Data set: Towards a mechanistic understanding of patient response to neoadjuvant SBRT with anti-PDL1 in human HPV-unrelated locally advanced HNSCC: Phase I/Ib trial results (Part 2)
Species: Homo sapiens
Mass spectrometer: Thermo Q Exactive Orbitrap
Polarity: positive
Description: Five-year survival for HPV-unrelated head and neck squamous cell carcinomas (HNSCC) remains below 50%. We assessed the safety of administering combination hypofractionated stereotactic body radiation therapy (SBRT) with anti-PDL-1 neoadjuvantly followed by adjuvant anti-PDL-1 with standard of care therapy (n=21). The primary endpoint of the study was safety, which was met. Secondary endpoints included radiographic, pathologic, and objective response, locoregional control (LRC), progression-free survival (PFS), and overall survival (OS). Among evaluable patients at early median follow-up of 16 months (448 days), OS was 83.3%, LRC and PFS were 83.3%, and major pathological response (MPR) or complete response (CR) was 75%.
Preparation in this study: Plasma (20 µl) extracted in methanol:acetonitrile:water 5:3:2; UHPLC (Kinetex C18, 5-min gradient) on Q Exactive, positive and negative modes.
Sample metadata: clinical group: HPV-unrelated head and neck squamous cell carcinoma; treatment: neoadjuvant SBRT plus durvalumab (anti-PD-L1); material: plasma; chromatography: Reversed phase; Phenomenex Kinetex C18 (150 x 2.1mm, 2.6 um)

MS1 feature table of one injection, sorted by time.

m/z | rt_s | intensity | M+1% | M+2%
131.956 | 154 | 2.0e3 | - | -
103.095 | 154 | 1.9e3 | - | -
504.307 | 155 | 8.1e3 | - | -
568.338 | 155 | 4.8e3 | - | -
781.616 | 155 | 3.2e3 | - | -
148.981 | 155 | 2.6e3 | - | -
225.196 | 155 | 1.7e3 | - | -
832.582 | 155 | 2.6e4 | 62 | -
236.998 | 155 | 3.4e3 | - | -
182.022 | 155 | 2.8e3 | - | -
216.922 | 155 | 2.3e3 | - | -
834.650 | 155 | 2.1e3 | - | -
130.050 | 155 | 1.9e3 | - | -
745.555 | 155 | 1.7e3 | - | -
760.584 | 156 | 1.8e5 | 46 | -
784.584 | 156 | 1.3e5 | 46 | -
810.599 | 156 | 1.1e5 | 54 | -
80.948 | 156 | 8.4e4 | - | -
111.020 | 156 | 6.2e4 | 5 | -
785.650 | 156 | 2.4e4 | - | -
731.605 | 156 | 2.3e4 | - | -
184.985 | 156 | 2.3e4 | - | -
675.543 | 156 | 2.1e4 | 42 | -
789.618 | 156 | 1.5e4 | - | -
757.621 | 156 | 8.4e3 | - | -
468.389 | 156 | 7.7e3 | - | -
217.979 | 156 | 7.2e3 | - | -
424.362 | 156 | 7.1e3 | - | -
512.415 | 156 | 7.1e3 | - | -
111.522 | 156 | 6.4e3 | - | -
730.593 | 156 | 6.2e3 | - | -
540.305 | 156 | 6.1e3 | - | -
787.662 | 156 | 6.0e3 | - | -
799.667 | 156 | 5.4e3 | 43 | -
75.100 | 156 | 5.2e3 | - | -
140.068 | 156 | 4.6e3 | - | -
250.177 | 156 | 4.4e3 | - | -
697.524 | 156 | 4.2e3 | - | -
822.539 | 156 | 3.9e3 | - | -
820.582 | 156 | 3.4e3 | 74 | -
248.056 | 156 | 3.1e3 | - | -
145.033 | 156 | 3.0e3 | - | -
91.504 | 156 | 2.9e3 | - | -
119.090 | 156 | 2.8e3 | - | -
790.572 | 156 | 2.6e3 | - | -
305.303 | 156 | 2.3e3 | - | -
282.279 | 156 | 1.8e3 | - | -
793.592 | 156 | 1.8e3 | - | -
84.057 | 156 | 1.4e4 | - | -
380.337 | 156 | 6.3e3 | - | -
138.906 | 156 | 5.1e3 | - | -
429.318 | 156 | 4.2e3 | - | -
163.001 | 156 | 4.2e3 | - | -
794.060 | 156 | 3.2e3 | - | -
336.325 | 156 | 3.0e3 | - | -
187.071 | 156 | 2.9e3 | - | -
293.098 | 156 | 2.7e3 | - | -
248.170 | 156 | 2.4e3 | - | -
556.441 | 158 | 4.1e3 | - | -
890.538 | 158 | 2.8e3 | - | -
162.907 | 158 | 1.8e3 | - | -
144.932 | 158 | 1.5e3 | - | -
518.323 | 159 | 2.5e4 | 31 | -
352.321 | 159 | 4.8e3 | - | -
143.118 | 159 | 3.1e3 | - | -
820.618 | 159 | 2.4e3 | - | -
766.537 | 159 | 1.8e3 | - | -
541.308 | 159 | 1.7e3 | - | -
368.425 | 159 | 1.6e3 | - | -
819.572 | 159 | 3.2e3 | - | -
225.196 | 159 | 2.0e3 | - | -
385.292 | 160 | 3.9e3 | - | -
228.232 | 160 | 2.7e3 | - | -
755.539 | 160 | 2.1e3 | - | -
98.919 | 160 | 2.0e3 | - | -
185.989 | 160 | 1.7e3 | - | -
254.190 | 160 | 1.6e3 | - | -
132.531 | 161 | 1.4e4 | - | -
341.266 | 161 | 5.0e3 | - | -
796.076 | 161 | 4.7e3 | - | -
866.538 | 161 | 3.4e3 | - | -
336.310 | 161 | 3.2e3 | - | -
256.679 | 161 | 2.2e3 | - | -
741.529 | 161 | 1.8e3 | - | -
706.537 | 161 | 1.6e3 | - | -
227.010 | 161 | 1.6e3 | - | -
84.064 | 161 | 8.6e4 | - | -
544.339 | 161 | 4.0e4 | 27 | -
494.323 | 161 | 1.8e4 | - | -
104.107 | 161 | 1.7e4 | - | -
729.590 | 161 | 1.5e4 | - | -
836.612 | 161 | 1.0e4 | 55 | -
566.321 | 161 | 8.9e3 | - | -
139.915 | 161 | 7.3e3 | - | -
856.582 | 161 | 6.0e3 | - | -
831.569 | 161 | 5.6e3 | - | -
782.060 | 161 | 5.0e3 | - | -
122.924 | 161 | 4.8e3 | - | -
135.084 | 161 | 3.7e3 | - | -
340.393 | 161 | 2.9e3 | - | -
103.095 | 161 | 2.9e3 | - | -
816.586 | 161 | 2.9e3 | - | -
106.951 | 161 | 2.5e3 | - | -
108.081 | 161 | 2.4e3 | - | -
147.076 | 161 | 2.0e3 | - | -
747.573 | 161 | 2.0e3 | - | -
120.102 | 161 | 1.9e3 | - | -
133.033 | 161 | 1.6e3 | - | -
100.039 | 161 | 1.6e3 | - | -
132.035 | 162 | 4.9e3 | - | -
112.519 | 162 | 3.4e3 | - | -
297.240 | 162 | 3.2e3 | - | -
174.128 | 162 | 1.8e3 | - | -
93.057 | 162 | 1.1e3 | - | -
568.339 | 162 | 2.0e4 | 33 | -
300.289 | 162 | 4.6e3 | - | -
781.052 | 162 | 2.4e3 | - | -
116.070 | 162 | 2.3e3 | - | -
834.654 | 162 | 1.6e3 | - | -
590.321 | 163 | 6.4e3 | - | -
495.327 | 163 | 6.0e3 | - | -
516.305 | 163 | 4.0e3 | - | -
857.584 | 163 | 3.8e3 | - | -
224.988 | 163 | 3.2e3 | - | -
807.067 | 163 | 2.9e3 | - | -
198.017 | 163 | 2.1e3 | - | -
226.159 | 163 | 1.6e3 | - | -
848.539 | 163 | 2.7e3 | - | -
864.524 | 163 | 2.6e3 | - | -
750.542 | 164 | 2.8e3 | - | -
788.612 | 165 | 3.5e4 | - | -
223.988 | 165 | 2.6e4 | - | -
813.619 | 165 | 2.3e4 | - | -
215.983 | 165 | 1.5e4 | - | -
796.524 | 165 | 8.3e3 | - | -
526.431 | 165 | 7.5e3 | 40 | -
79.990 | 165 | 7.1e3 | - | -
326.305 | 165 | 4.4e3 | - | -
112.896 | 165 | 4.4e3 | - | -
614.483 | 165 | 4.3e3 | - | -
833.649 | 165 | 3.9e3 | - | -
733.613 | 165 | 3.4e3 | - | -
158.986 | 165 | 2.9e3 | - | -
380.256 | 165 | 2.2e3 | - | -
836.669 | 165 | 2.1e3 | - | -
326.378 | 165 | 1.6e3 | - | -
192.138 | 165 | 9.8e2 | - | -
454.292 | 166 | 3.8e4 | 25 | -
112.018 | 166 | 2.4e4 | - | -
226.012 | 166 | 1.2e4 | - | -
482.404 | 166 | 6.8e3 | - | -
727.567 | 166 | 4.2e3 | - | -
123.941 | 166 | 3.1e3 | - | -
820.581 | 166 | 3.0e3 | - | -
745.592 | 166 | 2.1e3 | - | -
221.994 | 166 | 2.0e3 | - | -
175.954 | 166 | 1.7e3 | - | -
468.308 | 166 | 5.1e4 | 23 | 5
141.983 | 166 | 1.6e4 | - | -
476.274 | 166 | 7.5e3 | 24 | -
228.007 | 166 | 5.3e3 | - | -
570.457 | 166 | 4.8e3 | 51 | -
808.075 | 166 | 3.9e3 | 71 | -
770.603 | 166 | 3.9e3 | - | -
113.017 | 166 | 3.8e3 | - | -
208.015 | 166 | 3.2e3 | - | -
182.018 | 166 | 2.0e3 | - | -
226.035 | 166 | 1.8e3 | - | -
793.590 | 166 | 1.8e3 | - | -
490.290 | 167 | 9.5e3 | 22 | -
132.035 | 167 | 5.3e3 | - | -
824.554 | 167 | 3.3e3 | - | -
399.308 | 167 | 2.9e3 | - | -
798.596 | 167 | 2.9e3 | - | -
788.670 | 167 | 2.9e3 | - | -
172.975 | 167 | 2.7e3 | - | -
756.077 | 167 | 2.0e3 | - | -
745.557 | 167 | 1.9e3 | - | -
120.025 | 167 | 3.9e3 | - | -
355.281 | 167 | 3.9e3 | - | -
86.060 | 167 | 1.6e3 | - | -
102.091 | 168 | 3.4e4 | - | -
84.057 | 168 | 1.4e4 | - | -
438.378 | 168 | 8.8e3 | 20 | -
394.352 | 168 | 7.0e3 | - | -
795.067 | 168 | 5.3e3 | - | -
90.507 | 168 | 5.0e3 | - | -
443.334 | 168 | 4.8e3 | - | -
706.587 | 168 | 4.1e3 | - | -
816.587 | 168 | 3.2e3 | - | -
570.354 | 168 | 2.9e3 | - | -
747.607 | 168 | 2.8e3 | - | -
747.573 | 168 | 2.8e3 | - | -
781.051 | 168 | 2.7e3 | - | -
282.168 | 168 | 2.5e3 | - | -
375.214 | 168 | 2.2e3 | - | -
281.247 | 168 | 2.0e3 | - | -
643.587 | 168 | 1.8e3 | - | -
98.079 | 168 | 1.6e3 | - | -
216.986 | 168 | 1.4e3 | - | -
